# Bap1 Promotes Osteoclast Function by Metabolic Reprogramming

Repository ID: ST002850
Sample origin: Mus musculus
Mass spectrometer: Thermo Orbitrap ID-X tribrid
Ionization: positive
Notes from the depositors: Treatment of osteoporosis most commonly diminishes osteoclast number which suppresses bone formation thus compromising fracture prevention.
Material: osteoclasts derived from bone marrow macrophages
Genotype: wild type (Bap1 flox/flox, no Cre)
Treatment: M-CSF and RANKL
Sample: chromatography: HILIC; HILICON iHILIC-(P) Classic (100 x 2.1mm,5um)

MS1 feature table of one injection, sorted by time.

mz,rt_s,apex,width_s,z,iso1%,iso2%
247.166,760,8.1e3,69,-,-,-
97.065,760,5.7e3,27,-,-,-
473.264,760,4.2e3,39,-,-,-
264.899,762,3.9e4,93,-,-,-
286.881,762,1.6e4,52,-,-,-
202.924,762,8.2e3,15,-,-,-
188.070,762,5.5e3,131,-,-,-
150.077,762,4.5e3,118,-,-,-
257.933,762,4.5e3,107,-,-,-
83.060,764,3.9e4,72,-,-,-
370.863,764,4.0e3,23,-,-,-
114.066,766,6.7e4,12,-,-,-
141.091,766,4.1e3,19,-,-,-
92.037,768,1.2e5,37,-,-,-
342.876,768,5.0e3,103,-,-,-
500.830,768,4.7e3,74,-,-,-
187.108,768,4.1e3,48,-,-,-
161.096,768,3.8e3,107,-,-,-
136.062,770,5.9e4,37,-,-,-
518.840,770,3.8e3,60,-,-,-
149.023,770,3.8e3,35,-,-,-
102.128,772,5.1e4,19,-,-,-
103.956,772,9.7e3,56,-,-,-
111.080,772,4.8e3,14,-,-,-
160.087,772,4.4e3,104,-,-,-
114.066,776,7.3e4,27,-,-,-
123.055,778,1.9e5,52,-,-,-
146.980,778,1.4e5,19,-,-,-
202.924,778,8.1e3,8,-,-,-
171.113,779,6.6e4,43,-,-,-
132.077,779,3.0e4,10,-,-,-
302.896,779,4.2e3,54,-,-,-
618.790,779,3.9e3,68,-,-,-
151.097,781,1.1e4,43,-,-,-
123.055,785,1.7e5,14,-,-,-
74.097,785,3.3e4,10,-,-,-
102.128,787,5.2e4,17,-,-,-
202.925,787,8.1e3,14,-,-,-
173.082,787,4.4e3,126,-,-,-
189.179,789,5.0e3,62,-,-,-
770.809,789,4.2e3,105,-,-,-
183.113,789,3.9e3,21,-,-,-
111.080,793,6.4e3,21,-,-,-
432.238,793,4.5e3,114,-,-,-
123.055,795,1.9e5,12,-,-,-
138.091,797,1.8e5,17,-,-,-
171.149,797,1.2e4,76,-,-,-
640.785,797,4.3e3,46,-,-,-
188.176,801,4.3e4,62,-,-,-
132.077,801,1.8e4,8,-,-,-
146.980,803,1.4e5,10,-,-,-
155.107,807,4.0e3,17,-,-,-
128.954,809,4.3e4,14,-,-,-
132.077,809,1.4e4,12,-,-,-
101.107,809,4.0e3,129,-,-,-
144.102,810,4.1e3,108,-,-,-
173.479,814,1.2e4,15,-,-,-
111.080,816,6.4e3,33,-,-,-
181.097,816,4.2e3,25,-,-,-
123.055,818,2.0e5,37,-,-,-
146.980,818,1.5e5,17,-,-,-
97.065,818,7.1e3,56,-,-,-
234.206,818,4.9e3,110,-,-,-
308.091,818,4.0e3,117,-,-,-
102.128,822,5.5e4,51,-,-,-
138.091,824,1.9e5,55,-,-,-
171.113,824,6.4e4,47,-,-,-
122.071,824,1.8e4,207,-,-,-
122.095,824,1.5e4,14,-,-,-
498.834,824,4.6e3,61,-,-,-
199.987,824,3.8e3,105,-,-,-
146.980,826,1.6e5,14,-,-,-
176.093,828,6.0e4,82,-,-,-
202.925,828,8.2e3,25,-,-,-
111.080,828,6.1e3,20,-,-,-
202.078,834,1.4e5,8,-,-,-
198.953,834,1.1e5,60,-,-,-
114.066,834,6.7e4,39,-,-,-
173.478,834,5.2e4,10,-,-,-
193.998,834,4.0e4,122,-,-,-
440.863,834,3.0e4,95,-,-,-
276.196,834,2.3e4,116,1,19,-
228.196,834,2.2e4,116,-,-,-
194.085,834,1.8e4,114,-,-,-
143.040,834,1.5e4,10,-,-,-
169.097,834,1.3e4,12,-,-,-
393.920,834,1.1e4,8,-,-,-
141.113,834,1.1e4,8,-,-,-
478.848,834,1.1e4,12,-,-,-
144.985,834,1.0e4,16,-,-,-
279.960,834,9.7e3,20,-,-,-
126.077,834,9.6e3,12,-,-,-
257.948,834,9.4e3,18,-,-,-
574.827,834,9.4e3,53,-,-,-
237.911,834,8.9e3,25,-,-,-
190.107,834,8.4e3,20,-,-,-
638.809,834,8.2e3,22,-,-,-
150.066,834,8.2e3,12,-,-,-
434.846,834,7.8e3,10,-,-,-
275.988,834,7.8e3,8,-,-,-
418.868,834,7.7e3,47,-,-,-
302.976,834,7.5e3,22,-,-,-
344.228,834,7.5e3,18,-,-,-
162.128,834,7.3e3,27,-,-,-
415.902,834,7.1e3,16,-,-,-
311.185,834,7.1e3,16,-,-,-
72.044,834,6.9e3,14,-,-,-
195.149,834,6.8e3,8,-,-,-
103.131,834,6.8e3,14,-,-,-
153.066,834,6.8e3,60,-,-,-
281.948,834,6.5e3,20,-,-,-
550.869,834,6.0e3,14,-,-,-
101.035,834,5.9e3,37,-,-,-
454.829,834,5.8e3,12,-,-,-
125.090,834,5.3e3,33,-,-,-
98.071,836,1.7e5,10,-,-,-
146.980,838,1.1e5,23,-,-,-
109.065,838,4.7e3,14,-,-,-
92.037,840,6.6e4,35,-,-,-
410.041,844,4.2e3,94,-,-,-
460.849,844,4.0e3,115,-,-,-
236.950,847,9.9e3,115,-,-,-
102.128,849,4.1e4,12,-,-,-
194.084,851,1.4e4,8,-,-,-
97.065,851,5.3e3,10,-,-,-
685.282,851,4.8e3,25,-,-,-
198.953,853,9.5e4,27,-,-,-
343.145,853,6.2e4,27,2,28,-
202.924,853,6.1e3,8,-,-,-
111.080,853,5.0e3,18,-,-,-
136.062,855,5.2e4,25,-,-,-
74.097,855,3.6e4,12,-,-,-
194.085,859,1.4e4,10,-,-,-
100.024,859,7.4e3,74,-,-,-
202.924,859,6.4e3,14,-,-,-
299.959,861,4.1e3,37,-,-,-
171.113,865,5.5e4,14,-,-,-
508.286,865,5.3e3,14,-,-,-
552.845,865,3.8e3,121,-,-,-
102.128,871,3.7e4,12,-,-,-
194.085,871,1.8e4,20,-,-,-
176.976,873,4.9e3,26,-,-,-
198.953,877,9.9e4,18,-,-,-
114.066,877,6.4e4,94,-,-,-
171.113,877,5.8e4,12,-,-,-
102.128,877,3.6e4,24,-,-,-
202.924,877,6.2e3,24,-,-,-
171.113,883,5.8e4,10,-,-,-
138.091,885,1.4e5,28,-,-,-
74.096,885,4.8e4,10,-,-,-
173.478,885,1.1e4,49,-,-,-
111.080,885,6.8e3,22,-,-,-
144.982,889,1.5e5,8,-,-,-
194.085,889,1.6e4,19,-,-,-
198.953,891,9.8e4,23,-,-,-
111.080,893,6.6e3,21,-,-,-
423.233,895,5.5e3,19,-,-,-
296.926,895,4.1e3,109,-,-,-
138.091,900,1.7e5,35,-,-,-
97.065,900,5.5e3,41,-,-,-
171.113,902,6.4e4,12,-,-,-
131.118,904,4.9e4,134,-,-,-
198.953,912,9.1e4,8,-,-,-
278.694,912,3.8e4,25,-,-,-
98.071,914,1.5e5,17,-,-,-
136.062,918,5.7e4,14,-,-,-
100.076,918,2.9e4,17,-,-,-
279.196,918,1.2e4,21,-,-,-
146.980,920,1.2e5,39,-,-,-
194.085,922,1.7e4,19,-,-,-
111.080,926,6.4e3,17,-,-,-
74.097,927,4.1e4,15,-,-,-
198.953,929,8.9e4,15,-,-,-
202.924,929,5.4e3,15,-,-,-
98.071,931,1.9e5,19,-,-,-
146.980,931,1.2e5,12,-,-,-
121.966,931,3.3e4,66,-,-,-
146.071,931,3.9e3,31,-,-,-
151.097,933,1.3e4,140,-,-,-
97.065,935,5.5e3,25,-,-,-
136.062,941,5.8e4,29,-,-,-
138.091,943,1.9e5,23,-,-,-
123.055,947,2.0e5,14,-,-,-
98.071,949,1.7e5,8,-,-,-
102.128,951,4.3e4,10,-,-,-
88.112,951,3.3e4,14,-,-,-
123.055,953,2.0e5,12,-,-,-
171.113,953,6.5e4,12,-,-,-
114.066,953,5.6e4,15,-,-,-
138.091,955,2.0e5,14,-,-,-
146.980,955,1.5e5,31,-,-,-
194.085,956,1.5e4,12,-,-,-
